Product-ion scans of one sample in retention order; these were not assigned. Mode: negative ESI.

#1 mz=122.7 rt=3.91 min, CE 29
58.8:18 59.8:14 77.8:45 90.6:40 92.8:13 93.9:20 104.3:21 105.0:10 122.8:999

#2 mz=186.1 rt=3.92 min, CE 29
90.8:116 91.8:197 92.9:198 115.9:115 116.9:115 121.9:82 122.8:95 123.8:243 125.0:364 140.8:304 141.9:82 146.8:228 147.9:286 148.9:92 154.9:100 165.8:250 166.9:999 168.0:339

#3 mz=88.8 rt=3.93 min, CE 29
70.9:1 88.7:999

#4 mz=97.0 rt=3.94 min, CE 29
52.8:27 96.7:999

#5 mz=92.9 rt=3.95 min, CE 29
73.9:5 92.8:999

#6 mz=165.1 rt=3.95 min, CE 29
73.7:124 74.9:87 75.8:54 86.8:100 92.8:194 99.8:90 100.8:121 101.9:83 120.2:79 120.9:227 132.7:412 133.9:146 136.7:470 147.0:355 148.3:130 149.0:999 150.0:159 164.9:400

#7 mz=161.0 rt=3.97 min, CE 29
58.9:214 72.7:248 82.8:107 84.8:127 88.8:364 96.9:311 98.9:99 100.9:273 113.0:365 115.0:147 116.3:238 116.9:988 124.8:102 130.1:155 130.8:999 132.9:466 142.9:164 160.8:364

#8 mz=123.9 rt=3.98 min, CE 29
59.7:45 60.7:23 61.8:999 79.5:667 90.8:50 91.8:22 96.8:21 103.8:27 104.9:103 123.8:732

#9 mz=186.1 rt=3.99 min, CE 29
90.0:96 90.8:193 92.0:212 92.9:155 115.7:157 116.9:110 121.9:93 122.8:134 123.9:360 125.0:374 141.0:197 146.0:138 147.0:410 147.9:388 148.9:124 165.9:327 166.9:999 168.0:378

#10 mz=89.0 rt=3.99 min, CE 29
58.9:1 75.9:1 88.8:999

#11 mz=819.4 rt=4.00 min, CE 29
257.1:39 301.1:118 337.3:39 517.4:999 518.4:121 696.4:54 697.5:28 743.3:33 747.4:26 775.4:124 776.4:35 787.4:258 788.5:57

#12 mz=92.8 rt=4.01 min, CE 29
73.9:2 92.7:999

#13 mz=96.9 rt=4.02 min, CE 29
52.7:27 96.8:999

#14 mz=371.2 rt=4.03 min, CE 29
112.7:117 142.8:53 158.8:94 160.9:999 209.2:273

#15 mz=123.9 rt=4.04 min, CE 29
59.8:115 61.6:979 79.1:128 79.7:648 90.9:75 93.0:33 93.9:25 104.4:82 105.0:30 123.9:999

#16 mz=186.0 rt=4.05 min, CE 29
90.8:208 91.7:244 92.9:217 115.9:139 116.9:109 121.9:153 122.9:124 123.9:387 125.0:282 135.0:124 141.1:251 146.8:409 147.8:432 148.9:131 154.9:136 165.9:429 167.0:999 168.0:523

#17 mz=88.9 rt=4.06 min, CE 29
88.0:197 88.7:999

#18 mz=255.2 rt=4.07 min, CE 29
124.9:434 125.8:58 181.8:47 195.0:148 209.4:60 211.1:194 212.2:73 214.7:36 225.0:77 226.0:85 227.1:114 229.2:44 234.1:54 236.1:46 237.1:500 238.0:48 240.8:53 255.3:999

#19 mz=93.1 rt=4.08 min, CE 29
73.0:2 92.8:999

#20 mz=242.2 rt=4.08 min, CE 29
181.1:658 182.1:63 224.3:58 225.1:999 226.2:103

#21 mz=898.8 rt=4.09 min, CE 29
328.1:62 397.3:63 636.3:86 674.2:109 687.2:92 700.8:521 745.4:123 766.2:112 834.4:999 836.5:63 838.5:303 852.8:126 853.6:167 861.9:58 871.8:189 876.5:79 882.7:229 896.9:312

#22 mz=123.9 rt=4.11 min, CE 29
59.7:53 60.9:22 61.7:999 79.5:682 90.6:21 104.0:37 105.0:99 106.1:30 123.9:604

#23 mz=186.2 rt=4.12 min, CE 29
90.8:159 91.8:219 92.8:212 116.0:142 116.9:121 121.8:124 122.8:118 124.0:406 124.9:415 141.0:285 145.9:129 146.8:318 147.9:394 149.0:134 154.9:114 165.8:326 166.9:999 168.0:486

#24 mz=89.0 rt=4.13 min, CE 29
87.9:127 88.7:999

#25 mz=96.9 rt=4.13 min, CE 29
52.8:36 96.9:999

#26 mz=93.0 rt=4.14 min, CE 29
91.7:97 92.7:999

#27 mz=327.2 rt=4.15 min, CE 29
136.9:35 154.9:32 171.0:999 171.9:87 200.0:37 201.0:148 211.1:65 221.0:56 229.1:137 239.1:84 247.1:30 273.3:25 283.3:23 291.2:203 292.3:31 308.6:21 309.3:143 310.3:34

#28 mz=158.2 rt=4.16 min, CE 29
157.1:50 158.1:999

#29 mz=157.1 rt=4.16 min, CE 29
157.0:999

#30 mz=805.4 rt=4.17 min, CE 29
682.3:35 771.6:34 773.3:999 774.4:184

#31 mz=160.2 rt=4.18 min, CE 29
159.1:999 160.1:136

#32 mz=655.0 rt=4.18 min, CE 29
327.2:999 619.3:21 625.9:33 637.3:24

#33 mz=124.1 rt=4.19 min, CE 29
58.9:41 59.8:24 61.7:545 79.1:104 79.8:437 81.0:46 90.6:124 94.9:35 96.9:68 103.8:27 104.9:180 108.9:17 121.0:28 123.8:999

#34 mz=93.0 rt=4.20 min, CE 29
74.0:1 92.9:999

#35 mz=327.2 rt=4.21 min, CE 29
155.0:62 171.0:999 172.1:74 185.0:43 201.1:159 209.1:99 211.1:231 221.0:106 229.1:664 230.2:84 239.1:168 247.3:72 273.1:62 291.2:757 292.2:121 307.2:43 309.2:329 310.2:69

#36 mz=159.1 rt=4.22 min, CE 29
158.0:999 159.0:87

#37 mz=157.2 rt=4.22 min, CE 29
69.0:1 96.9:1 110.9:1 112.1:1 113.1:5 114.1:1 124.9:1 126.0:1 128.1:1 139.0:4 157.4:999

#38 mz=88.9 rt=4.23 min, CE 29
70.9:1 88.7:999

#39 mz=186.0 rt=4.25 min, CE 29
90.9:282 91.9:303 92.9:213 115.8:191 116.9:148 121.8:134 122.9:188 123.8:404 124.9:336 135.9:131 141.1:285 146.0:160 147.0:529 148.0:463 148.9:154 166.1:614 166.9:999 167.9:485

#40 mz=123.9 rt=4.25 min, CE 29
59.8:37 61.8:929 79.2:222 79.9:325 80.7:29 90.8:69 91.6:39 103.8:26 104.8:106 123.8:999

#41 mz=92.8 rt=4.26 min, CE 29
72.0:1 92.7:999

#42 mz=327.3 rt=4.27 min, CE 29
136.9:45 171.0:999 172.1:77 183.1:82 201.1:283 209.1:70 211.0:145 213.0:70 221.2:89 229.1:275 239.1:100 247.2:64 273.1:66 291.2:552 292.3:100 308.3:60 309.3:579 310.3:78

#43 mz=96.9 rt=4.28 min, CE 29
52.7:28 96.7:999

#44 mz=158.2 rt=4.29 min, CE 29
157.3:245 158.1:999

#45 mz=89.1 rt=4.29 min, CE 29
58.9:1 60.0:1 88.7:999

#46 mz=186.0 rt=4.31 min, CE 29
90.9:196 91.9:252 92.9:234 115.8:243 121.8:163 122.9:163 123.9:341 124.9:343 135.2:112 140.8:310 146.0:107 147.0:543 148.0:429 149.0:117 154.8:155 165.9:530 167.0:999 168.0:423

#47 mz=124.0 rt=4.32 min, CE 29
59.8:77 61.8:651 79.7:463 80.6:40 90.7:103 91.8:31 96.9:26 104.2:21 105.0:43 123.8:999

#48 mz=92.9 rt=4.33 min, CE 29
72.9:6 73.9:3 92.8:999

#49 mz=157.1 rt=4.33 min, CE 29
112.9:22 139.0:16 157.0:999

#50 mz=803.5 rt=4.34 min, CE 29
727.4:90 728.4:44 771.5:999 772.5:425

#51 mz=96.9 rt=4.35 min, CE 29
52.6:27 96.7:999

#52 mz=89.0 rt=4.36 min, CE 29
87.8:134 88.7:999

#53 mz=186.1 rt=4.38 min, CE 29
89.9:106 90.9:169 91.9:260 92.8:258 115.9:148 122.0:152 122.9:227 124.0:370 125.0:439 140.8:352 146.0:147 146.9:409 147.9:480 148.9:127 155.0:147 165.7:452 166.9:999 167.9:472

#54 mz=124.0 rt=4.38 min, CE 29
59.7:77 61.7:944 79.7:554 90.6:111 96.9:60 103.8:67 104.7:42 108.9:33 123.8:999

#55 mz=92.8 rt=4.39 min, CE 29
91.7:105 92.8:999

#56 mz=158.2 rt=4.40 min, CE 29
157.0:214 158.0:999

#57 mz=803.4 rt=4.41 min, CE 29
727.5:32 771.4:999 772.4:167

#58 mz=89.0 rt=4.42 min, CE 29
70.9:1 74.9:1 88.8:999

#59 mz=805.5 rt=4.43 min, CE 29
727.5:21 771.4:999 772.4:831 773.4:214

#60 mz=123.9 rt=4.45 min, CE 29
59.7:38 61.8:874 79.7:644 90.6:107 92.6:57 93.9:36 96.9:68 103.8:97 105.0:112 108.8:30 123.7:999

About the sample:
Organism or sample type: Nicotiana tabacum
Run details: strain: White Burley; material: leaf; method: LC-MS negative ion mode, Thermo LTQ
Study: M-CMV infected Nicotiana tabacum
Repository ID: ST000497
